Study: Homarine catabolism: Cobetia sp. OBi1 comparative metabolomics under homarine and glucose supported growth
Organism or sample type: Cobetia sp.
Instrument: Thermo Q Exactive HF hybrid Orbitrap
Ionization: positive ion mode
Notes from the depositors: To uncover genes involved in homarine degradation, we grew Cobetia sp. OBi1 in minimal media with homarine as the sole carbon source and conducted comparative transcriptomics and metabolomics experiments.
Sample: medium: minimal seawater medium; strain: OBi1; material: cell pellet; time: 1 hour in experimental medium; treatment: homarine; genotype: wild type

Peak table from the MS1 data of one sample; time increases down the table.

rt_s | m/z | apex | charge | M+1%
681 | 434.153 | 1.3e4 | - | -
681 | 372.018 | 1.2e4 | - | -
681 | 431.015 | 1.1e4 | - | -
681 | 104.037 | 1.0e4 | - | -
681 | 140.143 | 1.0e4 | - | -
681 | 286.249 | 9.3e3 | - | -
682 | 201.087 | 2.8e4 | - | -
682 | 161.128 | 1.6e4 | - | -
682 | 396.395 | 1.5e4 | - | -
682 | 106.065 | 1.3e4 | - | -
683 | 194.085 | 7.6e4 | - | -
683 | 107.061 | 5.0e4 | - | -
683 | 336.009 | 4.4e4 | - | -
683 | 85.042 | 3.1e4 | - | -
683 | 359.148 | 3.0e4 | - | -
683 | 361.060 | 2.7e4 | - | -
683 | 227.020 | 2.2e4 | - | -
683 | 175.071 | 1.6e4 | - | -
683 | 291.130 | 1.4e4 | - | -
683 | 338.056 | 1.1e4 | - | -
684 | 125.071 | 8.0e4 | - | -
684 | 131.034 | 7.7e4 | - | -
684 | 398.041 | 5.1e4 | - | -
684 | 131.047 | 4.7e4 | - | -
684 | 464.136 | 3.9e4 | 1 | 28
684 | 211.057 | 2.7e4 | - | -
684 | 513.109 | 2.6e4 | - | -
684 | 321.038 | 2.6e4 | - | -
684 | 186.016 | 2.4e4 | - | -
684 | 325.997 | 2.2e4 | - | -
684 | 248.020 | 2.2e4 | - | -
684 | 429.062 | 2.0e4 | - | -
684 | 202.071 | 1.8e4 | - | -
684 | 342.043 | 1.8e4 | - | -
684 | 594.400 | 1.7e4 | - | -
684 | 241.155 | 1.7e4 | - | -
684 | 242.083 | 1.6e4 | - | -
684 | 158.071 | 1.6e4 | - | -
684 | 230.140 | 1.3e4 | - | -
685 | 317.096 | 7.5e4 | 1 | 23
685 | 339.078 | 5.8e4 | 1 | 28
685 | 365.106 | 5.0e4 | - | -
685 | 252.083 | 4.7e4 | - | -
685 | 172.061 | 4.7e4 | - | -
685 | 82.066 | 4.4e4 | - | -
685 | 459.077 | 2.3e4 | - | -
685 | 105.954 | 2.1e4 | - | -
685 | 443.099 | 1.8e4 | - | -
685 | 312.024 | 1.8e4 | - | -
685 | 315.080 | 1.5e4 | - | -
685 | 315.067 | 1.4e4 | - | -
685 | 420.022 | 1.4e4 | - | -
685 | 112.040 | 1.3e4 | - | -
685 | 383.399 | 1.2e4 | - | -
685 | 334.006 | 1.0e4 | - | -
686 | 148.193 | 2.4e4 | - | -
686 | 570.220 | 2.2e4 | - | -
686 | 257.053 | 1.8e4 | - | -
686 | 339.264 | 1.6e4 | - | -
686 | 177.033 | 1.5e4 | - | -
686 | 71.050 | 1.4e4 | - | -
686 | 215.088 | 1.4e4 | - | -
686 | 61.068 | 1.0e4 | - | -
686 | 383.041 | 1.0e4 | - | -
687 | 147.594 | 4.1e4 | - | -
687 | 148.529 | 3.6e4 | - | -
687 | 304.015 | 3.6e4 | - | -
687 | 592.202 | 3.0e4 | - | -
687 | 133.134 | 2.1e4 | - | -
687 | 227.024 | 2.0e4 | - | -
687 | 103.052 | 1.3e4 | - | -
687 | 126.066 | 1.2e4 | - | -
687 | 329.280 | 1.2e4 | - | -
688 | 331.045 | 4.0e4 | - | -
688 | 455.123 | 2.8e4 | - | -
688 | 91.051 | 2.4e4 | - | -
688 | 140.071 | 2.4e4 | - | -
688 | 126.055 | 1.4e4 | - | -
689 | 339.065 | 4.4e4 | - | -
689 | 157.097 | 2.4e4 | - | -
689 | 249.054 | 1.1e4 | - | -
689 | 119.061 | 1.0e4 | - | -
690 | 379.150 | 6.3e4 | - | -
690 | 501.214 | 5.4e4 | - | -
690 | 122.097 | 5.3e4 | - | -
690 | 150.113 | 4.5e4 | - | -
690 | 580.194 | 3.0e4 | - | -
690 | 400.222 | 2.7e4 | - | -
690 | 322.030 | 2.7e4 | - | -
690 | 375.139 | 2.4e4 | - | -
690 | 342.017 | 2.3e4 | - | -
690 | 389.203 | 2.1e4 | - | -
690 | 545.094 | 2.0e4 | - | -
690 | 166.130 | 1.8e4 | - | -
690 | 376.030 | 1.4e4 | - | -
690 | 275.277 | 1.3e4 | - | -
691 | 69.034 | 5.0e4 | - | -
691 | 392.116 | 3.4e4 | - | -
691 | 131.082 | 2.0e4 | - | -
691 | 519.289 | 1.6e4 | - | -
691 | 68.050 | 1.5e4 | - | -
691 | 355.164 | 1.4e4 | - | -
691 | 354.051 | 1.4e4 | - | -
691 | 324.077 | 1.4e4 | - | -
691 | 671.241 | 1.4e4 | - | -
691 | 270.148 | 1.1e4 | - | -
691 | 94.053 | 9.5e3 | - | -
692 | 60.058 | 8.9e4 | - | -
692 | 128.071 | 4.5e4 | - | -
692 | 524.186 | 3.3e4 | - | -
692 | 674.191 | 2.7e4 | - | -
692 | 61.061 | 1.7e4 | - | -
692 | 182.048 | 1.5e4 | - | -
692 | 297.049 | 1.4e4 | - | -
692 | 100.040 | 1.0e4 | - | -
692 | 696.171 | 9.0e3 | - | -
693 | 546.181 | 7.0e4 | - | -
693 | 588.234 | 4.7e4 | - | -
693 | 652.208 | 2.6e4 | - | -
693 | 105.068 | 1.8e4 | - | -
693 | 151.012 | 1.4e4 | - | -
693 | 559.097 | 1.4e4 | - | -
693 | 120.089 | 1.2e4 | - | -
693 | 416.216 | 1.0e4 | - | -
693 | 115.051 | 8.8e3 | - | -
694 | 731.303 | 6.1e4 | - | -
694 | 102.046 | 4.4e4 | - | -
694 | 151.069 | 2.8e4 | - | -
694 | 573.254 | 2.1e4 | - | -
694 | 395.118 | 2.1e4 | - | -
694 | 207.998 | 2.0e4 | - | -
694 | 164.971 | 1.6e4 | - | -
694 | 233.038 | 1.5e4 | - | -
694 | 511.120 | 1.4e4 | - | -
694 | 447.347 | 1.2e4 | - | -
694 | 202.180 | 1.2e4 | - | -
694 | 240.142 | 1.1e4 | - | -
694 | 226.053 | 1.0e4 | - | -
695 | 89.042 | 3.6e4 | - | -
695 | 730.298 | 1.8e4 | - | -
695 | 111.081 | 8.9e3 | - | -
695 | 167.139 | 8.5e3 | - | -
696 | 448.166 | 4.8e4 | - | -
696 | 337.153 | 3.0e4 | - | -
696 | 458.227 | 1.1e4 | - | -
697 | 133.059 | 3.1e4 | - | -
697 | 214.006 | 1.8e4 | - | -
697 | 399.128 | 1.5e4 | - | -
697 | 595.236 | 1.3e4 | - | -
697 | 101.060 | 1.1e4 | - | -
697 | 415.113 | 1.1e4 | - | -
697 | 242.083 | 1.1e4 | - | -
697 | 136.971 | 8.7e3 | - | -
698 | 453.122 | 3.2e4 | - | -
698 | 115.095 | 1.1e4 | - | -
698 | 140.037 | 1.1e4 | - | -
698 | 109.101 | 8.9e3 | - | -
698 | 226.180 | 8.5e3 | - | -
699 | 263.062 | 8.9e3 | - | -
699 | 384.115 | 5.6e4 | 1 | 18
699 | 488.202 | 3.2e4 | - | -
699 | 149.103 | 2.4e4 | - | -
699 | 360.150 | 2.0e4 | - | -
699 | 420.332 | 1.3e4 | - | -
700 | 532.166 | 2.1e4 | - | -
700 | 156.964 | 1.3e4 | - | -
700 | 171.084 | 1.3e4 | - | -
700 | 141.113 | 9.6e3 | - | -
700 | 133.063 | 9.5e3 | - | -
700 | 190.977 | 8.6e3 | - | -
700 | 193.134 | 7.9e3 | - | -
701 | 179.056 | 1.4e4 | - | -
701 | 165.051 | 8.1e3 | - | -
702 | 196.108 | 5.1e4 | - | -
702 | 74.024 | 2.8e4 | - | -
702 | 120.081 | 1.2e4 | - | -
702 | 145.097 | 1.0e4 | - | -
702 | 156.102 | 1.0e4 | - | -
702 | 398.994 | 9.8e3 | - | -
702 | 234.941 | 9.5e3 | - | -
702 | 325.049 | 9.5e3 | - | -
702 | 432.238 | 9.2e3 | - | -
702 | 97.084 | 8.5e3 | - | -
703 | 186.953 | 3.4e4 | - | -
703 | 212.022 | 2.3e4 | - | -
703 | 199.991 | 1.7e4 | - | -
703 | 179.064 | 1.6e4 | - | -
703 | 118.073 | 1.5e4 | - | -
703 | 131.162 | 1.1e4 | - | -
703 | 205.118 | 9.6e3 | - | -
703 | 116.034 | 9.0e3 | - | -
703 | 384.025 | 8.0e3 | - | -
703 | 202.964 | 7.6e3 | - | -
704 | 88.040 | 6.7e4 | - | -
704 | 149.112 | 6.5e4 | - | -
704 | 166.139 | 4.9e4 | - | -
704 | 93.045 | 1.8e4 | - | -
704 | 169.002 | 1.1e4 | - | -
704 | 238.067 | 9.3e3 | - | -
704 | 366.109 | 8.0e3 | - | -
